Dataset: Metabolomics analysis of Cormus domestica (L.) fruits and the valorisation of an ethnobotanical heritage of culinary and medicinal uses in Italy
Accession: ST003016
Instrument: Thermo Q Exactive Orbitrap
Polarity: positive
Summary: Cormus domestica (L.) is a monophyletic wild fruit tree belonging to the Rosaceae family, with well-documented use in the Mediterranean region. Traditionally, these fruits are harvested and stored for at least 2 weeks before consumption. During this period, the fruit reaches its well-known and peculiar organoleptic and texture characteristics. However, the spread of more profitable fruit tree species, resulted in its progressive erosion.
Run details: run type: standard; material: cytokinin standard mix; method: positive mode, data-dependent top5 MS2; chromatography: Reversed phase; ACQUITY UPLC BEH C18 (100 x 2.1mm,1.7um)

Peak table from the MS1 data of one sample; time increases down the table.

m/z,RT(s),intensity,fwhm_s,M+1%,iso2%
142.9601,159,1.2e5,11,-,-
171.0652,160,1.5e5,21,-,-
120.1018,160,1.3e5,44,-,-
97.0396,160,1.2e5,14,-,-
143.0337,161,1.1e6,10,-,-
220.1189,161,2.8e5,7,-,-
120.0443,162,1.2e5,9,-,-
239.1614,162,1.1e5,13,-,-
115.0501,164,1.0e5,4,-,-
160.0967,165,1.7e5,36,-,-
183.0258,165,1.5e5,67,-,-
151.0613,166,1.2e6,8,-,-
145.1221,166,1.1e5,12,-,-
98.0317,166,1.1e5,10,-,-
304.2611,166,1.1e5,5,-,-
284.9999,167,1.2e5,7,-,-
169.0496,167,1.4e5,11,-,-
220.0603,167,1.1e5,11,-,-
157.0496,168,1.9e5,46,-,-
142.9614,168,1.2e5,11,-,-
184.0896,168,1.2e5,21,-,-
112.0756,168,1.1e5,8,-,-
191.1038,169,6.4e5,7,-,-
103.0057,169,1.3e5,14,-,-
197.1535,170,1.1e5,9,-,-
210.1124,171,1.4e5,41,-,-
185.1174,171,1.1e5,6,-,-
165.0607,171,1.1e5,5,-,-
143.0337,172,1.1e6,11,-,-
223.9795,172,2.0e5,135,-,-
231.0474,172,1.4e5,24,-,-
203.0162,172,1.3e5,77,-,-
236.9903,172,1.0e5,7,-,-
148.9757,172,9.3e5,6,-,-
195.0262,172,1.6e5,37,-,-
127.0347,173,1.1e5,7,-,-
197.0779,175,1.4e5,11,-,-
149.0232,177,5.3e5,368,-,-
143.0702,177,3.4e5,302,-,-
241.9538,177,2.1e5,160,-,-
152.1069,177,1.6e5,18,-,-
157.0860,177,1.5e5,55,-,-
125.9861,177,1.0e6,20,-,-
221.1535,177,5.0e5,214,-,-
146.1538,177,4.7e5,48,-,-
137.0250,177,2.1e5,152,-,-
117.9710,177,1.8e5,108,-,-
213.1599,177,1.3e5,4,-,-
194.0075,177,1.3e5,13,-,-
117.0909,177,1.0e5,9,-,-
220.1398,178,5.6e5,9,-,-
175.0255,178,5.3e5,183,-,-
127.0752,178,4.2e5,182,-,-
208.1331,178,2.5e5,57,-,-
165.0243,178,1.6e5,7,-,-
99.9690,178,1.6e5,31,-,-
90.0549,178,1.5e5,29,-,-
299.2580,178,1.4e5,76,-,-
73.0283,178,1.4e5,7,-,-
135.9998,178,1.4e5,13,-,-
166.1225,179,2.4e5,109,-,-
102.0091,179,1.8e5,29,-,-
170.1174,179,1.5e5,71,-,-
340.0687,179,1.4e5,6,-,-
251.1852,180,1.3e5,38,-,-
145.1222,180,1.2e5,6,-,-
501.1527,181,8.2e5,10,-,-
503.1511,181,3.8e5,9,-,-
260.0734,181,3.3e5,9,-,-
348.1641,181,2.7e5,9,-,-
173.9614,181,2.0e5,251,-,-
212.1479,181,1.5e5,6,-,-
193.0708,181,1.4e5,9,-,-
143.0337,181,1.1e6,6,-,-
98.9612,181,2.2e5,185,-,-
166.0863,181,2.1e5,190,-,-
148.9756,182,7.1e5,5,-,-
201.1484,182,2.2e5,130,-,-
203.0161,182,2.0e5,48,-,-
79.0753,182,1.8e5,6,-,-
207.0479,182,1.8e5,6,-,-
209.1898,182,1.6e5,6,-,-
246.1317,182,1.5e5,40,-,-
200.1645,182,1.4e5,11,-,-
119.0350,183,1.3e6,8,-,-
219.6647,183,6.0e5,8,-,-
243.0981,183,5.2e5,9,-,-
229.0862,183,4.3e5,5,-,-
359.1798,183,4.2e5,8,-,-
264.0833,183,4.1e5,6,-,-
477.1869,183,3.7e5,6,-,-
220.5777,183,3.4e5,6,-,-
135.0536,183,3.3e5,3,-,-
218.5427,183,2.9e5,7,-,-
149.0693,183,2.9e5,7,-,-
221.7128,183,2.8e5,7,-,-
157.0495,183,2.5e5,15,-,-
142.0862,183,2.4e5,56,-,-
215.0887,183,2.3e5,16,-,-
188.0918,183,2.2e5,20,-,-
284.2948,183,2.2e5,16,-,-
120.0435,183,1.8e5,10,-,-
235.2055,183,1.7e5,32,-,-
215.1641,183,1.5e5,79,-,-
197.1532,183,1.5e5,10,-,-
181.1222,183,1.4e5,25,-,-
149.0596,183,1.4e5,20,-,-
178.1225,184,1.1e6,161,-,-
231.0834,184,5.7e5,28,-,-
337.1978,184,5.6e5,9,-,-
139.0388,184,4.7e5,14,-,-
254.2473,184,3.5e5,8,-,-
289.0892,184,3.0e5,7,-,-
304.0716,184,3.0e5,6,-,-
280.2635,184,2.9e5,26,-,-
243.0475,184,2.5e5,23,-,-
250.1291,184,2.1e5,3,-,-
111.1167,184,2.0e5,57,-,-
105.9711,184,1.8e5,30,-,-
185.1535,184,1.8e5,242,-,-
203.1278,184,1.7e5,7,-,-
179.9917,184,1.6e5,134,-,-
232.1541,184,1.6e5,89,-,-
154.0497,184,1.5e5,9,-,-
208.1550,184,1.5e5,5,-,-
206.1403,185,6.3e5,7,-,-
224.1505,185,3.1e5,5,-,-
128.1432,185,2.2e5,102,-,-
427.4328,185,1.5e5,84,-,-
98.9611,185,1.6e5,9,-,-
139.0388,187,3.9e5,10,-,-
368.1563,188,6.5e5,4,-,-
85.0647,190,2.2e5,444,-,-
109.9586,190,1.3e5,8,-,-
179.9780,191,1.1e5,17,-,-
165.9809,191,1.1e5,15,-,-
148.9757,192,7.1e5,13,-,-
119.9822,193,1.0e5,6,-,-
125.0708,194,1.3e5,17,-,-
198.1316,194,1.0e5,6,-,-
143.0337,194,1.0e6,12,-,-
224.1279,194,2.0e5,121,-,-
246.1317,194,1.1e5,4,-,-
154.9643,194,1.0e5,6,-,-
136.1120,195,1.0e6,63,-,-
192.0083,195,1.2e5,20,-,-
124.0756,195,1.1e5,7,-,-
186.1124,196,1.8e5,19,-,-
183.0261,196,1.7e5,48,-,-
168.1018,196,1.1e5,9,-,-
120.0443,196,1.1e5,3,-,-
135.1015,197,3.1e5,49,-,-
180.1593,197,1.4e5,7,-,-
171.9889,197,1.2e5,12,-,-
122.0811,197,1.1e5,17,-,-
181.1222,198,1.3e5,20,-,-
115.0365,200,4.5e5,52,-,-
284.2948,200,1.1e5,5,-,-
154.0497,200,1.4e5,17,-,-
139.0388,201,3.7e5,7,-,-
200.0930,201,2.2e5,80,-,-
156.1018,201,1.6e5,41,-,-
148.0967,201,1.6e5,38,-,-
152.1069,201,1.3e5,18,-,-
90.0549,201,1.3e5,12,-,-
141.0714,201,1.2e5,41,-,-
163.9559,201,1.2e5,17,-,-
130.1226,201,1.1e5,9,-,-
145.0260,201,1.1e5,10,-,-
146.1174,201,1.1e5,16,-,-
180.1019,202,2.6e5,39,-,-
169.0496,202,1.3e5,7,-,-
96.9534,202,1.2e5,10,-,-
285.2788,202,1.1e5,16,-,-
187.0937,203,2.1e5,33,-,-
162.0760,203,1.6e5,58,-,-
200.1644,203,1.3e5,12,-,-
160.0967,204,1.4e5,21,-,-
251.1852,204,1.2e5,16,-,-
184.9768,204,1.1e5,6,-,-
297.0825,204,1.1e5,10,-,-
221.0781,204,1.1e5,3,-,-
98.9606,205,1.7e5,37,-,-
210.1126,205,1.3e5,12,-,-
158.0028,205,1.2e5,9,-,-
125.9861,206,9.9e5,30,-,-
148.9758,206,6.4e5,16,-,-
117.0909,206,1.3e5,16,-,-
109.9586,208,1.1e5,7,-,-
245.0996,209,1.2e5,7,-,-
141.0657,209,1.1e5,25,-,-
179.9917,209,1.4e5,25,-,-
163.0754,210,1.2e5,7,-,-
157.0496,211,3.0e5,21,-,-
115.0947,211,1.7e5,38,-,-
144.1746,211,1.5e5,9,-,-
158.0811,211,1.4e5,27,-,-
152.1069,211,1.4e5,7,-,-
246.1318,211,1.3e5,25,-,-
158.1174,212,1.8e5,144,-,-
